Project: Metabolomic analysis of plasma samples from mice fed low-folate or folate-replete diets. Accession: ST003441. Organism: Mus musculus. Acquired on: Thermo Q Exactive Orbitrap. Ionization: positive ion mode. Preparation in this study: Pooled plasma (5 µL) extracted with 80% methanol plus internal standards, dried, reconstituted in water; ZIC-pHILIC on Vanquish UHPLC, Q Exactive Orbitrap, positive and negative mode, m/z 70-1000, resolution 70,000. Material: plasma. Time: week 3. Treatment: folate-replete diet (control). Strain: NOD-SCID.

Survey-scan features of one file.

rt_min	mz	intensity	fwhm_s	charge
8.94	165.088	6.7e7	22	-
8.94	164.085	3.4e6	20	-
8.94	178.059	2.9e6	12	-
8.94	89.060	1.3e6	724	-
8.94	362.083	1.2e6	9	-
8.94	970.585	1.1e6	9	-
8.94	156.083	1.1e6	21	-
8.95	280.092	4.5e6	12	1
8.95	343.164	2.5e6	14	-
8.95	263.146	2.0e6	9	-
8.97	132.077	8.5e8	12	1
8.97	90.055	2.5e7	6	-
8.97	114.066	3.5e6	12	-
8.97	164.091	1.4e6	24	-
8.99	968.695	1.2e6	16	3
9.01	132.072	5.3e6	12	-
9.01	441.162	5.1e6	14	1
9.01	132.037	2.8e6	7	-
9.03	318.129	2.7e6	16	-
9.03	970.365	1.8e6	6	-
9.03	112.087	1.0e6	25	-
9.05	90.055	3.3e7	8	1
9.07	132.066	2.0e7	9	1
9.07	129.066	2.9e6	12	-
9.07	94.062	2.5e6	12	-
9.07	86.060	1.2e6	12	-
9.11	458.167	1.3e6	12	1
9.13	391.101	1.6e7	15	1
9.13	230.096	3.6e6	10	1
9.15	203.053	5.2e7	12	1
9.15	234.077	1.1e7	16	1
9.15	307.026	7.7e6	10	1
9.15	390.105	4.1e6	14	-
9.15	244.079	4.0e6	10	1
9.15	281.030	2.5e6	12	-
9.15	102.055	1.8e6	23	-
9.15	306.030	1.8e6	12	-
9.15	469.079	1.0e6	14	-
9.17	386.146	4.6e6	9	1
9.17	304.150	3.5e6	8	1
9.17	385.149	1.3e6	7	-
9.19	309.129	9.5e6	9	1
9.23	84.044	1.1e7	5	-
9.23	130.044	1.1e6	5	-
9.24	331.111	1.7e6	10	1
9.26	151.048	4.6e6	9	-
9.26	189.123	1.7e6	10	-
9.26	147.069	1.1e6	13	-
9.28	169.058	2.0e7	10	1
9.28	135.102	8.2e6	19	-
9.28	146.093	5.3e6	10	1
9.28	229.118	4.6e6	10	1
9.28	152.032	2.5e6	10	-
9.28	132.102	1.3e6	10	-
9.30	130.054	1.8e6	13	-
9.30	185.032	1.4e6	10	-
9.30	191.040	1.3e6	7	-
9.30	130.089	1.1e6	13	-
9.32	130.011	1.1e6	8	-
9.34	131.053	1.7e7	14	1
9.34	358.164	1.1e6	14	-
9.36	130.050	2.9e8	15	1
9.36	147.076	2.5e8	15	1
9.36	84.044	2.1e7	14	1
9.36	148.080	1.4e7	15	1
9.36	135.102	8.4e6	517	-
9.36	101.071	6.8e6	12	1
9.36	171.076	5.0e6	15	1
9.36	148.074	1.9e6	10	-
9.40	190.119	1.5e6	13	-
9.42	110.071	2.8e6	36	-
9.44	124.087	1.8e6	254	-
9.48	126.022	3.2e7	13	1
9.48	360.149	1.4e6	12	1
9.48	251.036	1.1e6	12	-
9.48	338.155	1.0e6	10	-
9.50	523.048	1.0e6	13	-
9.52	133.061	4.9e6	12	1
9.52	773.075	1.1e6	12	1
9.54	365.105	4.9e6	16	1
9.54	176.103	1.3e6	12	-
9.55	148.004	1.1e6	16	-
9.57	155.043	1.5e6	14	-
9.59	144.982	3.7e6	34	-
9.59	118.086	2.0e6	38	1
9.59	169.986	1.3e6	23	-
9.61	126.103	1.0e6	65	-
9.65	227.114	1.2e6	13	1
9.67	125.071	1.6e6	119	-
9.69	203.053	1.5e6	14	-
9.71	219.098	4.3e6	9	1
9.73	144.982	3.8e6	15	-
9.75	76.039	1.2e6	6	-
9.77	234.077	7.7e6	20	1
9.77	250.051	2.2e6	18	1
9.77	399.144	1.2e6	12	1
9.77	245.161	1.2e6	27	1
9.79	175.071	1.8e6	9	-
9.79	288.075	1.5e6	12	1
9.79	204.134	1.3e6	21	1
9.81	118.061	9.3e6	11	1
9.81	106.050	9.2e6	9	1
9.81	110.057	1.8e6	9	-
9.87	125.071	1.7e6	204	-
9.91	154.074	7.5e6	11	-
9.91	148.060	5.1e6	13	1
9.91	214.059	3.6e6	14	-
9.91	136.064	2.9e6	8	-
9.91	387.190	1.1e6	13	1
9.91	141.066	1.0e6	6	-
9.93	198.085	3.4e7	14	1
9.93	184.073	7.0e6	20	1
9.93	113.071	6.2e6	13	1
9.93	115.087	1.8e6	13	-
9.93	373.180	1.7e6	9	1
9.95	159.076	1.3e8	13	1
9.95	176.103	1.0e8	13	1
9.95	177.100	1.1e6	13	-
9.95	200.103	1.0e6	14	-
9.97	220.067	1.7e6	12	1
9.99	116.071	2.1e6	15	-
9.99	70.065	1.3e6	11	-
9.99	114.055	1.2e6	13	-
9.99	141.066	1.1e6	7	-
10.01	144.066	2.3e6	5	-
10.09	162.076	7.1e6	10	1
10.09	144.066	3.9e6	7	1
10.11	139.055	2.2e6	10	-
10.11	95.060	1.1e6	159	-
10.13	130.050	4.3e6	16	-
10.19	243.109	1.9e6	13	1
10.19	365.105	1.6e6	13	1
10.26	104.107	3.1e7	5	-
10.26	144.982	4.0e6	50	-
10.26	286.151	1.8e6	12	1
10.28	118.086	1.5e6	20	1
10.30	298.101	2.3e6	11	1
10.32	276.119	1.8e7	11	1
10.32	212.043	3.4e6	10	1
10.32	146.980	1.7e6	240	-
10.34	104.107	4.6e7	5	1
10.34	205.082	4.4e6	11	1
10.38	305.145	3.4e6	11	1
10.42	176.067	1.1e6	10	-
10.62	309.165	3.2e6	12	1
10.62	235.092	2.9e6	11	1
10.64	241.031	1.2e7	14	1
10.64	263.013	5.0e6	12	1
10.66	249.045	5.2e6	13	-
10.66	250.051	2.1e6	37	-
10.66	271.027	2.0e6	11	-
10.70	295.150	1.9e6	11	1
10.74	276.155	5.2e6	8	1
10.74	118.086	1.5e6	168	-
10.78	262.103	2.6e6	7	1
10.92	144.982	3.2e6	102	-
11.18	337.171	1.0e7	11	1
11.18	347.180	1.7e6	12	1
11.24	309.165	4.0e6	12	1
11.24	295.150	2.3e6	12	1
11.24	291.155	1.2e6	12	1
11.32	175.144	1.8e6	18	1
11.32	291.130	1.4e6	10	-
11.44	254.161	1.6e6	26	-
11.46	203.150	1.3e7	15	1
11.50	221.150	2.5e6	13	1
11.55	427.095	8.7e6	12	1
11.55	430.098	1.1e6	11	1
11.57	449.077	1.6e6	11	1
11.63	277.103	1.1e6	10	1
11.65	370.073	3.9e6	12	1
11.67	304.161	1.1e7	11	1
11.67	276.155	5.6e6	12	1
12.01	130.086	1.8e6	19	1
12.03	147.113	1.9e6	17	1
12.07	234.077	3.8e6	51	-
12.07	619.165	1.6e6	12	1
12.13	250.051	1.2e6	29	-
12.23	189.160	4.3e6	13	1
12.50	215.016	9.3e6	8	1
12.52	160.076	3.7e6	33	1
12.56	191.139	1.3e7	13	1
12.58	133.097	1.2e7	20	-
12.62	116.071	9.4e6	21	1
12.62	115.087	2.5e6	21	1
12.68	144.982	2.6e6	44	-
12.68	189.135	2.0e6	18	1
12.80	247.166	2.5e6	197	-
12.80	137.071	1.5e6	19	1
12.82	156.077	1.4e6	45	-
12.92	161.128	7.9e6	18	1
13.40	84.081	1.1e6	5	-
13.48	137.103	1.8e6	6	-
13.56	358.200	1.3e6	25	1
13.58	131.090	3.1e6	11	1
13.58	191.077	2.4e6	24	1
13.60	147.113	5.3e7	21	1
13.60	130.086	4.4e7	21	1
13.60	84.081	4.2e6	21	1
13.60	148.116	3.4e6	19	1
13.62	169.095	4.5e6	21	-
13.62	155.127	4.3e6	21	-
13.62	129.102	1.9e6	19	1
13.64	137.103	3.4e6	18	-
13.97	144.982	1.5e6	29	-
14.13	386.206	2.1e6	19	1
14.13	176.116	2.1e6	24	-
14.13	197.101	1.9e6	19	-
14.15	73.065	1.0e6	10	-
14.17	175.119	1.4e8	25	1
14.17	158.092	2.2e6	24	1
14.17	130.097	1.6e6	16	-
14.19	185.127	2.9e7	24	-
14.21	184.124	1.3e6	25	-
14.61	189.135	2.2e6	19	1
14.69	130.086	1.0e6	76	-
15.38	118.086	1.1e6	18	-
15.40	144.982	1.6e6	64	-
15.50	144.982	1.7e6	6	-
15.62	144.982	1.7e6	8	-
15.76	118.086	1.2e6	24	-
16.00	118.086	1.2e6	13	-
16.08	118.086	1.2e6	5	-
16.16	118.086	1.2e6	5	-
16.24	144.982	1.9e6	70	-
16.24	118.086	1.2e6	25	-
16.93	144.982	1.7e6	12	-
17.09	144.982	1.8e6	5	-
17.11	118.086	1.3e6	19	-
17.34	118.086	1.2e6	43	-
17.50	250.051	2.6e6	149	-
17.62	95.060	1.0e6	267	-
17.76	144.982	1.8e6	52	-
17.80	234.077	8.3e6	188	1
17.86	166.975	1.5e6	30	-
17.92	73.065	1.1e6	87	-
17.94	212.033	3.9e6	25	1
17.94	632.846	1.5e6	15	-
17.94	128.915	1.4e6	14	-
17.94	760.791	1.1e6	12	-
17.96	234.918	8.4e7	17	1
17.96	168.946	2.7e7	18	1
17.96	446.846	1.9e7	15	1
17.96	486.838	1.2e7	15	1
17.96	552.811	1.0e7	14	1
17.96	318.900	7.6e6	17	-
17.96	424.864	7.3e6	15	1
17.96	314.902	5.7e6	15	1
17.96	592.802	4.1e6	15	1
17.96	508.846	3.9e6	15	1
17.96	530.829	3.4e6	15	-
17.96	592.828	3.4e6	15	1
17.96	486.864	3.3e6	16	1
17.96	570.846	3.1e6	15	1
17.96	420.866	2.7e6	15	-
17.96	614.809	2.6e6	15	-
17.96	676.809	2.3e6	14	-
17.96	213.146	2.3e6	23	-
17.96	354.895	2.1e6	15	-
17.96	764.736	2.0e6	12	1
17.96	720.774	1.5e6	13	1
17.96	716.828	1.2e6	13	-
17.96	466.841	1.1e6	13	-
17.97	128.953	3.5e8	18	1
17.97	274.910	8.1e7	17	1
17.97	340.882	4.1e7	16	1
17.97	380.874	2.6e7	15	1
17.97	208.938	6.2e6	17	-
17.97	658.774	4.4e6	14	1
17.97	358.892	3.9e6	16	-
17.97	157.083	3.5e6	21	-
17.97	636.791	2.4e6	15	1
17.97	654.828	2.2e6	14	1
17.97	698.791	1.9e6	13	1
17.97	698.765	1.5e6	14	1
17.97	738.810	1.4e6	13	-
17.97	541.819	1.4e6	9	1
17.97	822.792	1.3e6	13	-
17.97	398.884	1.3e6	15	-
17.97	804.757	1.0e6	13	-
17.99	402.882	6.9e6	16	1
17.99	252.928	4.1e6	17	1
17.99	464.882	2.6e6	17	1
17.99	548.865	1.4e6	15	-
17.99	499.828	1.3e6	14	-
18.01	296.918	3.7e6	17	1
18.01	128.958	2.6e6	16	-
18.01	128.991	1.2e6	16	-
18.01	435.855	1.1e6	15	-
18.03	212.936	1.1e6	17	-
18.27	144.982	1.7e6	16	1
18.31	112.980	1.3e6	14	-
18.39	144.927	8.1e6	18	1
18.47	160.901	7.8e6	18	1
18.51	94.930	2.2e6	15	-
18.53	176.875	4.6e6	16	1
18.57	243.981	1.7e6	23	1
18.57	118.086	1.1e6	10	-
18.59	250.051	1.2e7	56	1
18.63	144.982	1.4e6	11	-
18.75	118.086	1.1e6	10	-
18.85	118.086	1.2e6	19	-
18.87	144.982	1.5e6	28	-
19.05	135.102	7.2e6	123	-
19.07	128.954	2.7e6	49	-
19.09	95.060	1.0e6	18	-
19.17	144.982	1.5e6	5	-
19.17	118.086	1.2e6	15	-
19.26	144.982	1.5e6	21	-
19.30	144.927	1.0e6	29	-
19.40	118.086	1.3e6	13	-
19.62	118.086	1.1e6	4	-
19.70	144.982	1.4e6	17	-
19.76	128.953	2.0e6	17	-
19.86	118.086	1.3e6	21	1
19.86	95.060	1.1e6	34	-
19.88	212.095	5.1e7	89	1
19.98	234.077	7.2e6	63	-
